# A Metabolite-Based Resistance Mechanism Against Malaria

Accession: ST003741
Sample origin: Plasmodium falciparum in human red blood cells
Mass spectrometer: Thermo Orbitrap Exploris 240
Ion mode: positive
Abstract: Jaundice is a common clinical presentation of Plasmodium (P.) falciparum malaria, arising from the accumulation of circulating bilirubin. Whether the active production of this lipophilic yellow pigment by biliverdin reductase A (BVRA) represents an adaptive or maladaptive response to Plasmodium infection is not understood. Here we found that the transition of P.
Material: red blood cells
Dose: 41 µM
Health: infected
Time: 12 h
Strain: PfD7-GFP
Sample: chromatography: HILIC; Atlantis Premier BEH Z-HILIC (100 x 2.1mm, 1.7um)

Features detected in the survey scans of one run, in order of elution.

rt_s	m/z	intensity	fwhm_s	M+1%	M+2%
887	795.947	1.4e5	12	-	-
887	756.449	1.4e5	13	-	-
887	896.408	1.3e5	7	-	-
887	759.151	9.8e4	11	-	-
887	848.942	9.4e4	4	-	-
887	839.996	9.1e4	19	-	-
887	795.364	7.6e4	7	-	-
887	166.086	6.5e4	16	-	-
888	843.220	2.0e5	14	-	-
888	837.885	1.8e5	17	-	-
888	839.776	1.3e5	10	-	-
888	888.880	1.1e5	19	-	-
888	858.337	1.1e5	10	-	-
888	845.997	7.0e4	6	-	-
888	886.642	5.8e4	7	-	-
889	813.110	1.3e5	6	-	-
889	837.108	1.0e5	20	-	-
889	813.162	7.8e4	12	-	-
890	839.498	1.8e5	26	-	-
890	793.893	1.8e5	7	-	-
890	794.315	1.7e5	23	-	-
890	799.891	1.6e5	9	-	-
890	892.764	1.0e5	6	-	-
890	882.521	9.6e4	9	-	-
890	762.249	9.6e4	6	-	-
890	61.039	8.2e4	95	-	-
890	793.365	7.4e4	11	-	-
891	846.775	1.9e5	14	-	-
891	894.231	1.9e5	29	-	-
891	723.431	1.6e5	19	-	-
891	894.408	1.2e5	14	-	-
891	850.057	9.1e4	10	-	-
891	836.333	8.4e4	5	-	-
891	793.840	8.1e4	5	-	-
892	890.176	1.7e5	7	-	-
892	887.350	1.6e5	13	-	-
892	800.365	1.5e5	14	-	-
892	796.526	1.5e5	26	-	-
892	805.793	1.2e5	8	-	-
892	754.999	9.6e4	6	-	-
892	805.740	7.9e4	5	-	-
893	840.779	2.3e5	5	-	-
893	799.944	2.0e5	8	-	-
893	798.263	1.9e5	14	-	-
893	798.052	1.8e5	9	-	-
893	885.633	1.8e5	7	-	-
893	798.473	1.6e5	36	-	-
893	842.943	1.6e5	17	-	-
893	756.399	1.3e5	13	-	-
893	839.443	1.3e5	15	-	-
893	839.221	1.2e5	6	-	-
893	758.400	1.0e5	8	-	-
893	845.054	9.0e4	9	-	-
893	759.799	7.2e4	6	-	-
893	849.936	7.1e4	5	-	-
894	756.300	2.3e5	7	-	-
894	887.290	1.7e5	7	-	-
894	795.999	1.6e5	9	-	-
894	723.145	1.5e5	6	-	-
894	892.470	1.5e5	10	-	-
894	888.409	1.3e5	32	-	-
894	882.407	1.3e5	9	-	-
894	759.997	1.2e5	13	-	-
894	795.209	1.1e5	6	-	-
894	858.449	9.7e4	7	-	-
894	886.761	8.7e4	7	-	-
895	799.838	1.7e5	17	-	-
895	844.163	1.7e5	26	-	-
895	796.685	1.7e5	11	-	-
895	795.314	1.2e5	15	-	-
895	844.885	1.2e5	17	-	-
895	756.951	1.0e5	17	-	-
895	848.106	8.8e4	5	-	-
895	837.220	8.8e4	6	104	-
896	838.497	1.6e5	15	-	-
896	795.261	1.3e5	20	-	-
896	794.209	1.3e5	6	-	-
896	802.261	1.3e5	12	-	-
896	892.411	1.2e5	7	-	-
896	892.703	1.2e5	9	-	-
896	852.610	7.1e4	10	-	-
896	688.638	1.9e5	14	-	-
896	896.701	1.5e5	23	-	-
896	892.233	1.4e5	21	-	-
896	891.526	1.3e5	15	75	-
896	844.830	1.3e5	17	-	-
896	888.821	1.3e5	29	-	-
896	891.468	1.1e5	8	-	-
897	843.443	3.6e5	5	-	-
897	842.387	3.3e5	5	-	-
897	797.684	2.0e5	5	72	-
897	802.313	2.0e5	26	-	-
897	798.579	1.9e5	15	-	-
897	892.819	1.3e5	7	-	-
897	203.223	6.7e4	17	-	-
898	838.721	2.8e5	11	-	-
898	800.260	2.1e5	8	-	-
898	757.701	1.5e5	9	70	-
898	795.000	1.3e5	7	-	-
898	723.478	1.2e5	9	-	-
